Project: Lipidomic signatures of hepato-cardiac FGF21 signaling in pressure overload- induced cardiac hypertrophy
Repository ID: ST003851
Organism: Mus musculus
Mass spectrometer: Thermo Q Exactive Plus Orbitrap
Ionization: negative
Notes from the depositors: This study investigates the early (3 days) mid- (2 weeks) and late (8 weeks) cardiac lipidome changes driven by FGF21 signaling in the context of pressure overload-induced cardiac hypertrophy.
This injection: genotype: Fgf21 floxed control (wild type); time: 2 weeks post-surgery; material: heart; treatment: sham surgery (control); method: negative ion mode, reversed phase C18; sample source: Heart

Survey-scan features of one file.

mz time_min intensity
533.043 14.01 7.3e4
704.621 14.03 3.0e5
988.678 14.03 2.8e5
259.901 14.03 2.1e5
832.626 14.03 1.7e5
893.668 14.04 2.9e5
219.832 14.04 1.1e5
212.997 14.04 8.5e4
900.672 14.05 2.0e5
180.988 14.05 1.1e5
806.609 14.06 3.5e5
836.619 14.06 3.2e5
746.593 14.06 2.3e5
962.688 14.06 2.1e5
1018.743 14.06 1.8e5
691.568 14.06 1.1e5
670.573 14.06 1.0e5
790.588 14.06 1.0e5
848.696 14.08 2.0e5
256.907 14.08 1.0e5
161.912 14.08 8.5e4
732.594 14.09 1.1e5
885.708 14.10 2.8e5
198.941 14.10 1.7e5
1009.747 14.11 1.5e5
226.994 14.11 1.4e5
927.680 14.13 3.4e5
799.661 14.13 3.0e5
799.674 14.13 2.2e5
1035.761 14.13 6.9e4
1007.624 14.14 3.1e5
401.043 14.14 6.9e4
876.683 14.15 3.2e5
1000.739 14.15 2.7e5
808.625 14.15 2.0e5
812.620 14.15 1.1e5
862.656 14.17 3.4e5
714.609 14.17 1.0e5
828.586 14.17 8.1e4
236.995 14.17 7.8e4
1026.755 14.18 2.5e5
782.607 14.18 2.1e5
273.017 14.18 1.2e5
872.640 14.20 3.0e5
250.995 14.20 1.4e5
730.604 14.20 8.7e4
781.615 14.20 8.0e4
938.687 14.21 1.0e5
1028.761 14.21 6.7e4
1463.960 14.21 6.3e4
771.639 14.22 1.5e5
670.583 14.22 1.4e5
192.989 14.22 1.2e5
624.594 14.22 8.8e4
212.997 14.22 7.5e4
924.696 14.22 6.6e4
719.467 14.22 6.5e4
245.004 14.22 6.4e4
760.608 14.24 2.9e5
1033.750 14.24 1.3e5
1102.785 14.24 8.7e4
433.049 14.24 6.7e4
1076.770 14.26 3.4e5
812.608 14.26 1.8e5
774.603 14.26 1.4e5
351.009 14.26 1.4e5
194.988 14.26 9.7e4
248.999 14.26 6.3e4
778.588 14.27 2.7e5
620.601 14.27 2.5e5
784.624 14.27 1.3e5
391.002 14.27 9.4e4
289.012 14.27 7.8e4
545.043 14.27 7.7e4
230.988 14.27 7.6e4
421.012 14.27 6.7e4
326.188 14.27 6.5e4
661.032 14.27 6.4e4
826.635 14.29 3.2e5
721.528 14.29 2.4e5
268.986 14.29 8.5e4
629.025 14.29 7.8e4
657.057 14.29 7.2e4
509.025 14.29 6.7e4
182.986 14.29 6.7e4
463.023 14.29 6.6e4
605.044 14.29 6.3e4
284.997 14.29 6.3e4
625.050 14.29 6.3e4
873.680 14.30 1.9e5
846.660 14.30 1.5e5
369.000 14.30 8.6e4
347.014 14.30 8.1e4
547.059 14.30 7.4e4
1057.750 14.33 3.2e5
718.637 14.33 1.1e5
245.004 14.33 6.6e4
222.884 14.34 3.1e5
876.651 14.34 1.6e5
331.003 14.34 6.7e4
369.036 14.34 6.5e4
695.467 14.34 6.3e4
714.609 14.35 1.5e5
1084.774 14.35 9.8e4
194.923 14.35 7.4e4
760.608 14.36 2.1e5
804.604 14.36 1.1e5
684.588 14.36 1.0e5
857.677 14.36 8.8e4
363.010 14.36 6.6e4
862.713 14.37 3.3e5
206.942 14.37 1.1e5
670.583 14.38 7.2e4
984.745 14.40 1.5e5
1000.739 14.40 8.4e4
212.997 14.41 7.6e4
245.004 14.43 6.4e4
876.670 14.44 7.7e4
808.615 14.45 1.4e5
782.599 14.48 1.7e5
902.687 14.49 7.1e4
200.939 14.50 1.0e5
199.850 14.51 2.9e5
820.615 14.52 1.4e5
826.625 14.53 3.4e5
729.638 14.53 9.0e4
983.734 14.53 7.8e4
784.624 14.56 2.2e5
758.608 14.56 2.0e5
748.608 14.56 1.6e5
852.650 14.56 1.4e5
173.881 14.56 6.9e4
189.007 14.56 6.5e4
174.955 14.58 3.3e5
341.858 14.58 2.8e5
161.912 14.58 2.7e5
637.590 14.58 2.5e5
814.634 14.58 2.4e5
168.835 14.58 1.9e5
172.829 14.58 1.8e5
895.557 14.58 1.6e5
195.854 14.58 1.2e5
671.467 14.58 1.1e5
156.897 14.58 9.3e4
187.097 14.58 8.8e4
243.913 14.58 8.2e4
172.831 14.58 7.7e4
189.861 14.58 7.7e4
379.270 14.58 7.5e4
199.864 14.58 7.1e4
173.081 14.58 6.7e4
259.901 14.60 3.6e5
170.832 14.60 3.4e5
277.875 14.60 3.1e5
1035.766 14.60 2.9e5
202.856 14.60 2.7e5
153.867 14.60 2.7e5
301.956 14.60 2.4e5
217.900 14.60 2.2e5
342.856 14.60 2.2e5
340.941 14.60 2.2e5
192.928 14.60 2.0e5
293.176 14.60 1.8e5
256.907 14.60 1.6e5
155.864 14.60 1.5e5
167.833 14.60 1.4e5
197.851 14.60 1.2e5
307.905 14.60 1.2e5
228.796 14.60 1.1e5
244.953 14.60 1.1e5
340.860 14.60 1.1e5
287.904 14.60 1.0e5
297.153 14.60 1.0e5
216.846 14.60 1.0e5
343.854 14.60 9.8e4
194.853 14.60 9.4e4
260.899 14.60 8.5e4
210.916 14.60 8.3e4
213.910 14.60 7.9e4
216.880 14.62 2.4e5
171.884 14.62 2.4e5
219.875 14.62 1.8e5
221.829 14.62 1.6e5
220.833 14.62 1.1e5
209.822 14.62 6.7e4
217.838 14.62 6.5e4
848.676 14.62 6.5e4
218.875 14.62 6.4e4
401.882 14.64 3.3e5
314.866 14.64 9.0e4
212.997 14.64 7.4e4
198.904 14.65 9.5e4
820.615 14.65 9.1e4
283.782 14.65 8.5e4
245.895 14.66 3.5e5
786.640 14.66 8.5e4
341.885 14.66 6.7e4
353.005 14.66 6.4e4
763.605 14.71 1.9e5
1004.771 14.71 1.4e5
